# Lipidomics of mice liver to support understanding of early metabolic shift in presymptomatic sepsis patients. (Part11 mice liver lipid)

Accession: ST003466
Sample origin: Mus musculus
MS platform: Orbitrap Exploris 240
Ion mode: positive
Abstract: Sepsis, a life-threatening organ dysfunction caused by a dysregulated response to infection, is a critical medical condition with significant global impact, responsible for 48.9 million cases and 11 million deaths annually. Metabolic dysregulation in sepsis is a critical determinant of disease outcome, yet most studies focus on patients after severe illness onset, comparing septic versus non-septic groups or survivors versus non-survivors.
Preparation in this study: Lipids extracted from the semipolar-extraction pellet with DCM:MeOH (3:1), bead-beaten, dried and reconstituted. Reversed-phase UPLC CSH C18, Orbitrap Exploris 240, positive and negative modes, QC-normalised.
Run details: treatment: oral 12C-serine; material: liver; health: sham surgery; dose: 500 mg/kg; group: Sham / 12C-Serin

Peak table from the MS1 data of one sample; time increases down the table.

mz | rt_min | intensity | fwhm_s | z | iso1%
549.507 | 14.30 | 5.1e5 | 26 | - | -
638.656 | 14.30 | 4.7e5 | 17 | - | -
1342.331 | 14.30 | 3.1e5 | 4 | 1 | 104
570.458 | 14.30 | 3.1e5 | 11 | - | -
227.451 | 14.30 | 3.1e5 | 5 | - | -
279.093 | 14.30 | 3.1e5 | 3 | - | -
1130.367 | 14.30 | 2.7e5 | 5 | - | -
671.559 | 14.31 | 1.7e6 | 4 | 1 | 48
1115.515 | 14.31 | 1.3e6 | 3 | 1 | 82
1115.482 | 14.31 | 1.2e6 | 3 | - | -
687.533 | 14.31 | 6.3e5 | 3 | - | -
1099.325 | 14.31 | 6.2e5 | 5 | 1 | 89
721.596 | 14.31 | 6.1e5 | 4 | 1 | 55
1117.478 | 14.31 | 6.0e5 | 3 | - | -
224.128 | 14.31 | 3.9e5 | 50 | - | -
1482.241 | 14.31 | 3.1e5 | 19 | - | -
278.843 | 14.31 | 2.8e5 | 3 | - | -
554.176 | 14.31 | 2.8e5 | 18 | - | -
786.640 | 14.32 | 2.0e6 | 4 | 1 | 52
1186.358 | 14.32 | 1.4e6 | 4 | - | -
681.485 | 14.32 | 2.7e5 | 7 | - | -
765.522 | 14.33 | 3.4e6 | 3 | 1 | 49
772.624 | 14.33 | 2.5e6 | 4 | 1 | 57
727.567 | 14.33 | 2.2e6 | 4 | 1 | 66
800.655 | 14.33 | 2.0e6 | 4 | 1 | 61
1187.358 | 14.33 | 1.7e6 | 4 | - | -
1010.323 | 14.33 | 9.7e5 | 3 | 1 | 74
1159.290 | 14.33 | 4.6e5 | 10 | 1 | 106
1281.307 | 14.34 | 1.5e6 | 3 | 1 | 109
1280.305 | 14.34 | 1.1e6 | 3 | - | -
1338.382 | 14.34 | 4.4e5 | 4 | - | -
774.358 | 14.34 | 4.4e5 | 3 | - | -
1371.271 | 14.34 | 3.7e5 | 10 | - | -
1478.242 | 14.36 | 1.4e6 | 32 | - | -
870.695 | 14.37 | 4.8e5 | 5 | 1 | 49
749.749 | 14.37 | 3.8e5 | 3 | - | -
1373.363 | 14.37 | 3.5e5 | 5 | - | -
800.571 | 14.37 | 2.8e5 | 4 | - | -
707.703 | 14.38 | 2.8e6 | 4 | 1 | 56
1318.231 | 14.38 | 2.3e6 | 3 | 1 | 100
